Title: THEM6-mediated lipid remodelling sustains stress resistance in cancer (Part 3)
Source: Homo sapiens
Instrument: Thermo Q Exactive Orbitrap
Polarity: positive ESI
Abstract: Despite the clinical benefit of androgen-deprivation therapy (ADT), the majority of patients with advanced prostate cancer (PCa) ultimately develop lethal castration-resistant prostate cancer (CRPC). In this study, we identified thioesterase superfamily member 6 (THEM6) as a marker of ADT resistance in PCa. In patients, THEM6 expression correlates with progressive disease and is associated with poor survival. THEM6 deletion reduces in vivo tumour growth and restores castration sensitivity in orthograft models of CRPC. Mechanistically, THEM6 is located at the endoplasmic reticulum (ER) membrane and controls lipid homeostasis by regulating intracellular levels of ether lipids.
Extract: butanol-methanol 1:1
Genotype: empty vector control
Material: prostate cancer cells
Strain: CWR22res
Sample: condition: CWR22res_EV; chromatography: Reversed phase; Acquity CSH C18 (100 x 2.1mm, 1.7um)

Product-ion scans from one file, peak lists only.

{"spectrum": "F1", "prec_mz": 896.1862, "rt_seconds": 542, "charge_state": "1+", "moz": [167.0551,351.9468,269.1978,336.4164,500.2552,364.2826,408.6851,528.4895,66.9521], "y": [100,99,98,96,90,90,85,83,61]}

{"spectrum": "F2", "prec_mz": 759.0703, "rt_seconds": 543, "moz": [184.0727,146.9819,185.0763,757.5505,615.8360,107.9606,61.9229], "y": [100,10,9,8,6,5,4]}

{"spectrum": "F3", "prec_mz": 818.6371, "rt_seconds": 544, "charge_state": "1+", "moz": [184.0727,760.5781,317.0503,538.1154,153.0709], "y": [100,13,5,4,4]}

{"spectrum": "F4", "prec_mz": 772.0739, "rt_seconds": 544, "moz": [184.0728,185.0762,146.9817], "y": [100,7,5]}

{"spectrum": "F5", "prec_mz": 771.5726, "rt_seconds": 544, "moz": [184.0727,185.0763,146.9814,599.5003,723.4900], "y": [100,10,8,5,4]}

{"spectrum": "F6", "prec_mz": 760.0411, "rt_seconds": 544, "moz": [184.0727], "y": [100]}

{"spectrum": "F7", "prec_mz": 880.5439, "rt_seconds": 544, "moz": [782.5636,723.4968,146.9811,599.4998,563.6185,522.8255,570.6449,614.3488,85.1083,80.9681,266.0584,309.9491,116.9643,110.9414,218.0636], "y": [100,64,27,26,16,15,14,12,12,12,12,11,11,11,11]}

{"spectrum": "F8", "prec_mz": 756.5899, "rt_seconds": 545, "moz": [184.0726,146.9814,573.4816,697.4750,185.0753,86.0961], "y": [100,14,9,6,6,6]}

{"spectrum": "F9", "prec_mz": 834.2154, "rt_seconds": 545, "moz": [184.0727,355.0691,811.6769,582.7833,299.0587,497.8222,392.8625,443.6899], "y": [100,17,7,6,6,6,5,5]}

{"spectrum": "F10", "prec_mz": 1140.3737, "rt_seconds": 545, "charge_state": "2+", "moz": [184.0728,760.5851,761.5837,1521.1592,1520.1595,1522.1537,1958.5549,1042.6985], "y": [100,46,33,25,12,6,5,5]}

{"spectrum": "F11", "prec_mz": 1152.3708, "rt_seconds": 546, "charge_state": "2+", "moz": [184.0729,783.5755,782.5624,761.5872,760.5889,723.4929,1544.1409,762.5839,1522.1747,1903.3612,2066.2964,724.5128,690.3066,613.0646,240.4602,164.0919], "y": [100,53,46,38,32,22,16,14,14,13,13,12,10,9,7,5]}

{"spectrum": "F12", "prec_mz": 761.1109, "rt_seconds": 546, "moz": [184.0728,185.0762], "y": [100,11]}

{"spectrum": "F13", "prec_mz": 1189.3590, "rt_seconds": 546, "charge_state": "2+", "moz": [184.0728,760.5804,761.5823,1521.1550,1520.1523,1377.1497,731.3778,383.2878,394.6349,596.4922,185.0755,239.8616,233.7053,272.8745,225.1241], "y": [100,48,40,39,19,10,9,8,8,8,6,6,6,6,5]}

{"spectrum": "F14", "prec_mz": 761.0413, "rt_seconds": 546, "moz": [184.0725,185.0760], "y": [100,8]}

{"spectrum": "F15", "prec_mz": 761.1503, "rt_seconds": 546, "moz": [184.0725,185.0760], "y": [100,13]}

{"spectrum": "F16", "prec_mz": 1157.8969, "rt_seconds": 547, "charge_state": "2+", "moz": [184.0728,760.5824,1521.1592,761.5845,1520.1566,1522.1558], "y": [100,62,41,36,18,7]}

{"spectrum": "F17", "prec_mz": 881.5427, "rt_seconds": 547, "moz": [783.5693,724.4895,86.0958,146.9812,653.9273,482.1822,184.0723,88.9802], "y": [100,42,21,19,17,16,16,13]}

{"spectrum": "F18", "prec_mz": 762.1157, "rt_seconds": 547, "moz": [184.0727,185.0763,186.0773], "y": [100,24,8]}

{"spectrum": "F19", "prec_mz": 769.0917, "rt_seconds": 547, "moz": [184.0727,760.5821], "y": [100,12]}

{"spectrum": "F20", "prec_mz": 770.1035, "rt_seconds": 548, "moz": [184.0727,185.0764,761.5840], "y": [100,10,5]}

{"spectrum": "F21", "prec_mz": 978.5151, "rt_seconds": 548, "moz": [782.5636,98.9840,608.7189,86.0961,244.7480,102.1320,212.9818,184.0721,339.0584,85.0976], "y": [100,35,28,26,24,24,22,21,21,17]}

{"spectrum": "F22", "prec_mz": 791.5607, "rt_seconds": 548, "moz": [606.5518,605.5460], "y": [100,11]}

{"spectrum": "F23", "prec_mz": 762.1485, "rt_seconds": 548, "moz": [184.0728,185.0763,186.0773], "y": [100,24,9]}

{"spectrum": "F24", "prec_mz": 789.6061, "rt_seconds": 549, "moz": [184.0728,185.0764,186.0772,789.6073], "y": [100,36,24,10]}

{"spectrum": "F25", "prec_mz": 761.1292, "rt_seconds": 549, "moz": [184.0728,185.0763], "y": [100,12]}

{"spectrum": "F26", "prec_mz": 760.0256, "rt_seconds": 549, "moz": [184.0728], "y": [100]}

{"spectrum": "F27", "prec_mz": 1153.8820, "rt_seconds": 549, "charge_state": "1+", "moz": [184.0728,760.5764,761.5842,185.0753,786.5905], "y": [100,12,8,7,5]}

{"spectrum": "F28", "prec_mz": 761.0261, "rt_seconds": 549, "moz": [184.0728], "y": [100]}

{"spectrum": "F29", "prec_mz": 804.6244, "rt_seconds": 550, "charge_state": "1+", "moz": [184.0727,760.5753,641.7751,252.9744,361.9765,308.2434,325.2646], "y": [100,17,5,4,4,4,4]}

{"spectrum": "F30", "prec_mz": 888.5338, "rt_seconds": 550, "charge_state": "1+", "moz": [605.5494,578.0699,395.0505,102.1138,154.0329,355.0244], "y": [100,9,8,8,8,7]}

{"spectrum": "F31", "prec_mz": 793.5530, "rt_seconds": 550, "moz": [652.5365,608.5562,184.0729,607.5551,606.5455,652.4313,651.5317], "y": [100,36,13,10,9,5,4]}

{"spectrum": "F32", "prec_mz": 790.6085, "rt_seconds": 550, "moz": [605.5483,184.0727], "y": [100,5]}

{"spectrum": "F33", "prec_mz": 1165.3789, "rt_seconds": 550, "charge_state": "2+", "moz": [184.0729,760.5887,782.5703,786.5925,854.5942,751.9775,365.1073,337.7368,442.2207,608.3576,334.5433,301.5688,320.6573,185.2847,204.7344,206.7835], "y": [100,27,26,25,22,21,19,18,17,17,16,15,15,14,14,13]}

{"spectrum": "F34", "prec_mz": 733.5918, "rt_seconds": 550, "moz": [184.0727,185.0765,733.5809], "y": [100,13,8]}

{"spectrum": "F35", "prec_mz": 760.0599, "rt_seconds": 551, "moz": [184.0728], "y": [100]}

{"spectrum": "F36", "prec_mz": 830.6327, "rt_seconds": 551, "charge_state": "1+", "moz": [184.0728,786.5894,353.8819,431.6664,371.9570,126.1145,159.8472,158.1995,192.8715], "y": [100,12,7,6,6,6,6,5,5]}

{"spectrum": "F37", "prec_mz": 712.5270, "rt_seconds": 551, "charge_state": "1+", "moz": [349.2721,266.1842,665.0575,416.1405,364.2608,516.9067,222.1335], "y": [100,39,38,36,34,34,30]}

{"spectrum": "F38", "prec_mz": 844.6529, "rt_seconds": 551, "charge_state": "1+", "moz": [184.0727,786.5917,91.2954,165.7728,219.3857,123.7317,123.3980], "y": [100,14,9,8,8,8,7]}

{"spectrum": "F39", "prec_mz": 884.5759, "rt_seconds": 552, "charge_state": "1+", "moz": [184.0726,786.6035,607.5546], "y": [100,20,7]}

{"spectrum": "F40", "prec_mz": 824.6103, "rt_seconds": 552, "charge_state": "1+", "moz": [184.0728,237.8453,475.8476,658.6671,176.0880], "y": [100,10,10,9,9]}

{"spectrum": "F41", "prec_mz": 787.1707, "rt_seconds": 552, "moz": [184.0728,185.0763], "y": [100,12]}

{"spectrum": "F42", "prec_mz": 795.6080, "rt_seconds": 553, "moz": [184.0728,185.0766,787.6014,786.5982], "y": [100,7,7,5]}

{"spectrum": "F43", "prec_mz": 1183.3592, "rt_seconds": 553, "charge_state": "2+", "moz": [184.0728,605.5496,606.5516,786.6015,787.6068,1573.1954,1547.1732,799.2396,963.1291,713.7986,185.0761,314.5857,308.9478], "y": [100,75,38,33,27,11,10,9,8,7,6,6,6]}

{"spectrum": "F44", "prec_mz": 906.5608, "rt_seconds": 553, "moz": [808.5830,749.5023,146.9816,625.5106,595.4684,280.2174,268.9210,568.9911,193.9338,82.1092,137.0608], "y": [100,45,29,28,18,17,17,15,14,13,12]}

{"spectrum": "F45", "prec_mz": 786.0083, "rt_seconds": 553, "moz": [184.0728], "y": [100]}

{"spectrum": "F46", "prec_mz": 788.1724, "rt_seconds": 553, "moz": [184.0727,185.0763,186.0770], "y": [100,23,8]}

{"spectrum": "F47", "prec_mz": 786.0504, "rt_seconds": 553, "moz": [184.0724], "y": [100]}

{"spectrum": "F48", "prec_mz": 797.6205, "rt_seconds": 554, "moz": [184.0727,146.9810,749.5106,625.5165,86.0962,185.0757,786.5911], "y": [100,12,6,6,5,5,4]}

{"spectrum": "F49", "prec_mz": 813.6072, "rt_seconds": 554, "moz": [207.9974,184.0727,185.0766,186.0773,120.9655,627.7989,386.7307,309.9905,178.0627,429.2548,220.2143,221.0601,62.9592], "y": [100,92,30,20,13,12,12,11,11,10,10,9,7]}

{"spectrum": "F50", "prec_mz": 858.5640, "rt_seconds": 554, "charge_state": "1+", "moz": [184.0725,760.5739,83.9606,439.0985,470.3622,142.8442,137.1568,137.1418,102.9311], "y": [100,13,8,8,7,7,7,7,7]}

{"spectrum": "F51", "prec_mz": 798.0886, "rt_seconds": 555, "moz": [184.0728,146.9816,185.0765,625.5126,626.5117], "y": [100,7,6,5,4]}

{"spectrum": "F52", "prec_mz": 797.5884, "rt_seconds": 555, "moz": [184.0728,185.0762,146.9815,625.5154,749.5082,86.0963], "y": [100,8,5,5,5,4]}

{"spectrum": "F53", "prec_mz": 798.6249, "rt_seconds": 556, "moz": [184.0727,185.0768], "y": [100,14]}

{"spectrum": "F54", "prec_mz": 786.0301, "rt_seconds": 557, "moz": [184.0728], "y": [100]}

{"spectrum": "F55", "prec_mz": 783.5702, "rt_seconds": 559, "moz": [184.0729,185.0763,146.9815,600.5012,578.5268], "y": [100,12,9,7,5]}

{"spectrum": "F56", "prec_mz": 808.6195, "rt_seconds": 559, "moz": [184.0728,625.5137,146.9811,749.5098,86.0963,603.5294,786.6013,415.0666], "y": [100,29,28,21,12,8,5,4]}

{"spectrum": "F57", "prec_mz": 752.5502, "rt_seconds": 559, "moz": [184.0730,186.0785,185.0757,262.9071,298.0721,358.7925,288.2205,65.9447], "y": [100,41,38,34,28,24,23,19]}

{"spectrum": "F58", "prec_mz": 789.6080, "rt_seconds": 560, "moz": [184.0728,185.0762,186.0771,789.6115], "y": [100,34,23,8]}

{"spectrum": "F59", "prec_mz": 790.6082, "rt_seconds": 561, "moz": [605.5483,184.0726,265.2520,185.0760], "y": [100,15,4,4]}

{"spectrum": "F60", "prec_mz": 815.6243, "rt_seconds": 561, "moz": [184.0727,185.0762,186.0775,211.8924,597.2580,424.9936,66.0186], "y": [100,31,24,14,12,12,8]}
